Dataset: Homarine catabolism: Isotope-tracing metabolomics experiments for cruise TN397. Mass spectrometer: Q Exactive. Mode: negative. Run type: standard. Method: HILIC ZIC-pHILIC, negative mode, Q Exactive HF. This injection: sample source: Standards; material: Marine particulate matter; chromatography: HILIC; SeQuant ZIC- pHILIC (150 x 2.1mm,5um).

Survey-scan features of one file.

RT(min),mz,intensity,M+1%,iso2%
6.47,61.9871,3.4e6,-,-
6.48,80.9641,9.3e5,-,-
6.53,111.0190,2.4e6,5,-
6.57,243.0624,2.1e6,12,-
6.57,61.0007,6.1e5,-,-
6.57,306.0584,5.6e5,12,-
6.60,116.0343,1.0e6,-,-
6.70,61.9871,3.6e6,-,-
6.80,111.0190,6.0e5,-,-
6.82,116.0343,2.7e6,4,-
6.88,107.0353,5.2e6,4,-
6.88,121.0510,1.5e6,-,-
6.88,134.0351,7.9e5,-,-
6.88,122.0350,5.7e5,-,-
6.88,135.0668,5.0e5,-,-
6.88,66.0085,5.0e5,-,-
6.91,328.0457,3.0e6,10,2
6.92,76.9689,5.9e5,-,-
6.98,61.0174,7.9e5,-,-
7.01,61.0167,9.3e5,-,-
7.03,135.0303,3.5e6,7,-
7.03,130.0864,2.1e6,8,-
7.04,80.9641,9.2e5,-,-
7.11,124.9904,1.7e7,2,5
7.26,76.9869,5.8e5,-,-
7.30,107.0353,2.5e6,4,-
7.30,132.0558,1.1e6,11,-
7.30,121.0510,8.7e5,-,-
7.30,133.0510,5.1e5,-,-
7.32,80.9640,8.2e5,-,-
7.40,61.9871,3.7e6,-,-
7.43,80.9640,7.4e5,-,-
7.47,292.1042,1.6e6,-,-
7.58,80.9641,9.1e5,-,-
7.61,61.9871,3.3e6,-,-
7.61,61.0166,7.9e5,-,-
7.63,110.0350,8.8e5,-,-
7.70,166.0537,2.4e6,-,-
7.72,91.0291,1.3e6,-,-
7.72,61.0006,5.8e5,-,-
7.81,172.9573,5.7e5,-,-
7.93,61.0166,7.4e5,-,-
7.93,61.0175,4.7e5,-,-
7.94,80.9157,5.5e5,-,-
8.03,138.0222,7.2e6,3,5
8.03,80.9640,8.7e5,-,-
8.06,61.9871,3.1e6,-,-
8.12,107.0353,1.7e6,-,-
8.12,91.0291,1.2e6,-,-
8.14,266.0898,3.9e6,12,1
8.15,61.0166,6.0e5,-,-
8.19,121.0495,2.0e6,4,-
8.23,61.9871,3.3e6,-,-
8.48,61.0166,5.8e5,-,-
8.49,155.0012,1.6e7,3,4
8.54,80.9640,8.9e5,-,-
8.57,61.9871,2.9e6,-,-
8.63,61.9959,6.0e5,-,-
8.65,76.9689,7.1e5,-,-
8.74,283.0786,4.7e5,-,-
8.75,242.0783,2.2e6,10,-
8.77,80.9640,9.2e5,-,-
8.77,110.0349,5.2e5,-,-
8.80,182.0123,5.0e5,-,-
8.83,293.1147,2.8e6,16,-
8.84,61.9871,2.7e6,-,-
8.92,61.0165,5.8e5,-,-
8.96,96.9687,5.8e5,-,-
9.00,150.0413,1.8e6,6,-
9.00,256.0595,1.1e6,13,33
9.15,91.0290,8.8e5,-,-
9.16,61.9871,2.6e6,-,-
9.18,154.0172,8.6e6,3,-
9.19,61.0166,6.2e5,-,-
9.21,107.0355,7.7e5,-,-
9.22,91.0290,1.1e6,-,-
9.29,61.9871,2.6e6,-,-
9.32,80.9640,7.6e5,-,-
9.38,61.9871,2.6e6,-,-
9.39,172.9573,1.2e6,-,-
9.56,145.0512,6.2e5,11,-
9.56,391.5718,6.1e5,31,-
9.58,107.0353,2.2e6,-,-
9.58,91.0291,1.3e6,-,-
9.58,132.0558,1.2e6,8,-
9.58,121.0510,5.2e5,-,-
9.58,148.0508,4.7e5,-,-
9.58,131.0354,4.6e5,-,-
9.59,455.0979,6.0e5,-,-
9.67,61.9871,2.4e6,-,-
9.68,282.0847,1.9e6,13,-
9.73,61.0166,6.2e5,-,-
9.77,135.0290,8.7e6,5,-
10.02,124.0064,9.4e6,2,5
10.02,61.9871,2.2e6,-,-
10.03,80.9640,8.3e5,-,-
10.05,239.1150,2.1e6,10,-
10.05,61.0166,6.0e5,-,-
10.08,141.0661,2.7e6,8,-
10.12,160.0608,6.0e6,7,-
10.12,142.0501,9.2e5,9,-
10.14,116.0707,4.8e5,-,-
10.15,91.0291,9.6e5,-,-
10.15,132.0558,7.7e5,-,-
10.23,61.9871,2.4e6,-,-
10.30,344.0405,2.3e6,10,-
10.42,253.0931,2.9e6,11,2
10.42,80.9640,1.4e6,-,-
10.58,61.0007,5.5e5,-,-
10.59,95.9791,6.2e5,-,-
10.62,80.9640,9.3e5,-,-
10.62,132.0558,8.2e5,-,-
10.65,171.9322,5.0e5,-,-
10.67,139.9599,1.8e6,-,-
10.76,80.9640,9.5e5,-,-
10.79,181.0712,5.2e6,-,-
10.88,61.9871,2.1e6,-,-
10.90,154.0172,6.9e6,3,-
10.94,195.0506,4.7e6,7,2
11.05,80.9640,8.2e5,-,-
11.24,132.0558,5.8e5,-,-
11.30,91.0290,9.5e5,-,-
11.33,61.9871,2.1e6,-,-
11.39,94.9795,1.1e7,-,-
11.41,172.9573,1.9e6,-,-
11.41,154.9466,6.2e5,-,-
11.42,61.0007,5.2e5,-,-
11.44,107.0353,1.6e6,5,-
11.44,91.0290,1.1e6,-,-
11.44,132.0558,8.6e5,-,-
11.44,61.0166,5.2e5,-,-
11.44,120.0557,4.7e5,-,-
11.52,80.9640,8.2e5,-,-
11.55,146.0450,1.4e6,6,-
11.55,61.0166,6.6e5,-,-
11.59,80.9640,7.1e5,-,-
11.61,225.0992,1.2e6,11,-
11.62,125.0169,7.1e5,-,-
11.73,662.1028,6.1e5,28,-
11.73,346.0561,5.2e5,-,-
11.78,188.0559,7.0e6,7,-
11.81,91.0290,9.5e5,-,-
11.82,80.9640,9.3e5,-,-
11.85,61.9871,2.2e6,-,-
11.85,88.0393,5.6e5,-,-
11.87,152.0015,7.9e5,-,-
11.88,138.0221,1.7e6,4,-
11.90,80.9640,8.5e5,-,-
11.98,61.9871,2.0e6,-,-
12.04,61.0166,6.1e5,-,-
12.04,61.0174,4.8e5,-,-
12.13,61.9871,2.2e6,-,-
12.13,76.9688,6.4e5,-,-
12.14,132.0558,8.1e5,-,-
12.25,61.9871,1.9e6,-,-
12.27,160.0608,1.0e6,10,-
12.47,156.0294,1.7e6,7,-
12.47,61.0166,7.9e5,-,-
12.47,80.9640,6.9e5,-,-
12.48,174.0401,8.6e5,9,-
12.65,85.0283,1.4e6,4,-
12.65,80.9640,6.7e5,-,-
12.67,129.0184,3.3e6,6,1
12.73,80.9640,6.5e5,-,-
12.75,90.9702,1.0e6,-,-
12.76,61.0174,6.6e5,-,-
12.78,171.0057,7.2e5,-,-
12.82,61.9871,1.9e6,-,-
12.82,80.9640,7.7e5,-,-
12.85,91.0290,1.1e6,-,-
12.88,167.9965,1.8e6,4,5
12.91,606.0749,6.4e5,18,7
12.96,61.9871,1.8e6,-,-
13.02,341.1092,1.0e6,18,4
13.02,96.9686,5.8e5,-,-
13.07,61.9871,1.7e6,-,-
13.08,61.0167,8.1e5,-,-
13.18,80.9640,6.9e5,-,-
13.25,61.9871,1.6e6,-,-
13.29,80.9640,7.3e5,-,-
13.36,61.9871,1.8e6,-,-
13.36,243.0181,1.3e6,7,5
13.36,61.0006,5.7e5,-,-
13.39,90.9702,1.3e6,-,-
13.41,61.0166,8.3e5,-,-
13.45,136.0507,6.6e5,-,-
13.45,121.0510,5.9e5,-,-
13.45,76.9868,5.3e5,-,-
13.45,66.0085,4.7e5,-,-
13.52,80.9640,7.6e5,-,-
13.53,90.9702,1.1e6,-,-
13.55,61.9871,1.6e6,-,-
13.56,61.0166,5.6e5,-,-
13.65,90.9702,1.2e6,-,-
13.69,61.9871,1.6e6,-,-
13.69,105.0447,6.9e5,-,-
13.73,90.9702,1.2e6,-,-
13.73,61.0167,7.9e5,-,-
13.75,80.9640,8.1e5,-,-
13.76,82.0287,8.2e5,-,-
13.76,66.0085,8.1e5,-,-
13.76,110.0349,5.3e5,-,-
13.76,76.9869,5.2e5,-,-
13.76,124.0506,4.8e5,7,-
13.78,106.0400,1.2e7,5,1
13.78,107.0352,2.9e6,4,-
13.78,109.0397,2.7e6,5,-
13.78,91.0290,2.1e6,6,3
13.78,132.0558,1.9e6,6,-
13.78,65.0133,1.9e6,-,-
13.78,90.9702,1.3e6,-,-
13.78,145.0511,1.2e6,8,-
13.78,68.0130,1.2e6,-,-
13.78,82.0399,9.2e5,-,-
13.78,120.0557,8.8e5,-,-
13.78,131.0354,8.5e5,-,-
13.78,136.0507,8.4e5,9,-
13.78,105.0447,8.2e5,-,-
13.78,148.0508,8.1e5,12,-
13.78,130.0401,7.4e5,10,-
13.78,122.0350,7.2e5,5,-
13.78,163.0618,7.2e5,7,-
13.78,134.0350,7.1e5,-,-
13.78,133.0510,6.2e5,-,-
13.78,90.0086,6.1e5,-,-
13.78,118.0400,5.8e5,9,-
13.78,121.0509,5.8e5,-,-
13.78,171.0670,5.5e5,-,-
13.78,123.0554,5.3e5,8,6
13.78,93.0083,5.3e5,-,-
13.78,159.0669,5.2e5,-,-
13.78,157.0512,5.2e5,-,-
13.78,150.0665,5.2e5,-,-
13.89,80.9640,7.3e5,-,-
13.90,565.0482,6.8e5,19,-
13.92,61.9871,1.4e6,-,-
13.98,61.0169,6.3e5,-,-
14.10,186.9468,6.5e6,4,33
14.10,150.9699,2.0e6,4,5
14.10,61.0166,4.9e5,-,-
14.13,80.9640,9.3e5,-,-
14.24,80.9640,8.3e5,-,-
14.40,61.9871,1.4e6,-,-
14.43,61.0166,6.7e5,-,-
14.58,61.9871,1.3e6,-,-
14.61,80.9640,8.1e5,-,-
14.75,61.0166,5.6e5,-,-
14.78,61.9871,1.2e6,-,-
14.80,138.9698,3.7e6,3,5
14.91,96.9590,6.4e6,-,-
14.92,82.0399,4.9e5,-,-
15.03,80.9640,7.3e5,-,-
15.12,91.0290,1.2e6,-,-
15.12,132.0558,9.5e5,-,-
15.14,61.0166,5.9e5,-,-
15.17,61.9871,1.2e6,-,-
15.23,80.9640,6.8e5,-,-
15.38,61.9871,1.2e6,-,-
15.49,61.0167,6.1e5,-,-
15.59,61.9871,1.3e6,-,-
15.63,80.9640,7.0e5,-,-
15.69,61.9871,1.2e6,-,-
15.69,82.0399,5.5e5,-,-
15.74,80.9640,6.6e5,-,-
15.83,61.9871,1.3e6,-,-
15.83,61.0174,4.9e5,-,-
15.88,80.9640,6.7e5,-,-
15.94,80.9640,7.2e5,-,-
15.96,61.9871,1.3e6,-,-
16.02,61.9871,1.2e6,-,-
16.02,116.9275,4.9e5,-,-
16.06,61.9871,1.2e6,-,-
16.08,132.9834,5.9e5,-,-
16.19,61.9871,1.2e6,-,-
16.19,80.9640,6.4e5,-,-
16.23,61.0167,5.3e5,-,-
16.27,61.9871,1.3e6,-,-
16.53,61.0166,7.5e5,-,-
16.54,61.9871,1.2e6,-,-
16.65,61.9871,1.3e6,-,-
16.65,80.9640,1.2e6,-,-
16.65,61.0006,5.2e5,-,-
16.74,61.9871,1.3e6,-,-
16.74,80.9640,1.0e6,-,-
16.74,61.0173,4.9e5,-,-
16.81,61.9871,1.3e6,-,-
16.94,116.9275,1.4e6,-,-
17.00,132.0558,1.1e6,-,-
17.00,136.0507,6.4e5,-,-
17.02,61.0165,5.9e5,-,-
17.10,61.9871,1.3e6,-,-
17.24,80.9640,8.0e5,-,-
17.25,61.9871,1.2e6,-,-
17.28,121.0510,4.9e5,-,-
17.28,61.0173,4.7e5,-,-
17.31,90.0087,6.2e5,-,-
17.31,93.0083,5.2e5,-,-
17.33,132.0558,1.3e6,-,-
17.33,136.0507,7.0e5,8,-
17.37,82.0287,8.5e5,6,-
17.37,82.0399,7.6e5,-,-
17.37,81.0447,7.5e5,-,-
17.37,122.0350,7.0e5,7,-
17.37,134.0351,6.1e5,-,-
17.37,124.0506,4.8e5,-,-
17.39,105.0447,6.5e5,-,-
17.39,120.0557,6.3e5,-,-
17.45,61.9871,1.3e6,-,-
17.54,90.9702,1.7e6,-,-
17.56,122.0349,5.1e5,-,-
17.57,76.9869,5.0e5,-,-
17.63,61.0166,6.8e5,-,-
17.65,80.9640,7.5e5,-,-
17.67,116.9275,5.2e5,-,-
17.70,61.9871,1.2e6,-,-
17.71,122.0350,7.9e5,-,-
17.71,107.0433,5.0e5,-,-
17.71,133.0510,5.0e5,-,-
17.80,61.0166,4.7e5,-,-
17.93,122.0350,6.7e5,-,-
17.93,76.9869,5.0e5,-,-
18.04,82.0287,8.4e5,5,-
18.04,82.0399,6.7e5,-,-
18.04,61.0166,6.5e5,-,-
18.04,133.0510,4.8e5,-,-
18.07,61.0175,5.4e5,-,-
18.11,61.9871,1.1e6,-,-
18.25,61.9871,1.1e6,-,-
18.39,80.9640,9.0e5,-,-
18.41,61.9871,1.2e6,-,-
18.48,122.0350,6.2e5,-,-
18.50,80.9640,9.3e5,-,-
18.56,61.9871,1.1e6,-,-
18.67,61.0006,5.4e5,-,-
18.68,80.9640,8.2e5,-,-
18.71,122.0350,7.7e5,-,-
18.71,136.0507,7.5e5,8,-
18.78,118.9412,5.5e5,-,-
18.81,238.8917,1.2e6,-,-
18.81,158.9246,4.6e5,-,-
18.85,61.9871,1.1e6,-,-
18.90,82.0399,5.8e5,-,-
18.95,120.0557,6.7e5,-,-
18.96,80.9640,8.9e5,-,-
19.02,61.9871,1.2e6,-,-
19.02,80.9640,7.3e5,-,-
19.04,76.9869,4.7e5,-,-
19.10,61.9871,1.1e6,-,-
19.25,61.9871,2.7e6,-,-
19.25,96.9590,2.0e6,-,-
19.25,96.9687,4.9e5,-,-
19.27,122.0350,7.4e5,7,-
19.27,82.0399,6.6e5,-,-
19.29,81.0447,6.4e5,-,-
19.29,134.0351,5.7e5,9,-
19.30,61.0174,5.0e5,-,-
19.36,61.9871,2.3e6,-,-
19.36,96.9590,1.8e6,-,-
19.36,122.0350,6.1e5,-,-
19.43,61.0166,5.8e5,-,-
19.46,61.9871,1.2e6,-,-
19.50,80.9640,8.5e5,-,-
19.52,136.0507,6.4e5,-,-
19.52,132.9834,6.1e5,-,-
19.63,61.9871,1.1e6,-,-
19.77,61.9871,1.5e6,-,-
19.78,96.9590,5.9e5,-,-
19.86,61.9871,1.0e6,-,-
19.88,122.0350,7.1e5,-,-
19.88,148.0508,7.0e5,10,-
19.88,82.0399,6.1e5,-,-
19.89,131.0354,6.5e5,6,-
19.91,80.9641,7.7e5,-,-
19.95,61.9871,1.0e6,-,-
20.03,122.0350,5.6e5,-,-
20.15,82.0287,8.0e5,5,-
20.17,61.9871,1.1e6,-,-
20.22,61.9871,1.0e6,-,-
20.29,82.0399,6.4e5,-,-
20.35,122.0350,7.1e5,-,-
20.43,61.9871,1.3e6,-,-
20.45,122.0350,6.7e5,-,-
20.52,61.0167,7.5e5,-,-
20.52,80.9640,7.4e5,-,-
20.54,76.9869,8.0e5,-,-
20.60,122.0350,8.2e5,-,-
20.60,136.0507,7.7e5,-,-
20.63,132.9834,6.7e5,-,-
20.63,76.9902,4.8e5,-,-
20.77,120.0557,5.8e5,-,-
20.82,61.0006,5.2e5,-,-
20.83,136.0507,7.7e5,-,-
20.97,107.0353,2.7e6,-,-
20.97,132.0558,1.3e6,-,-
20.97,136.0507,9.4e5,-,-
20.97,122.0350,9.3e5,-,-
20.97,82.0287,9.1e5,-,-
20.97,105.0448,8.6e5,-,-
20.97,131.0354,7.6e5,-,-
20.97,82.0399,6.6e5,-,-
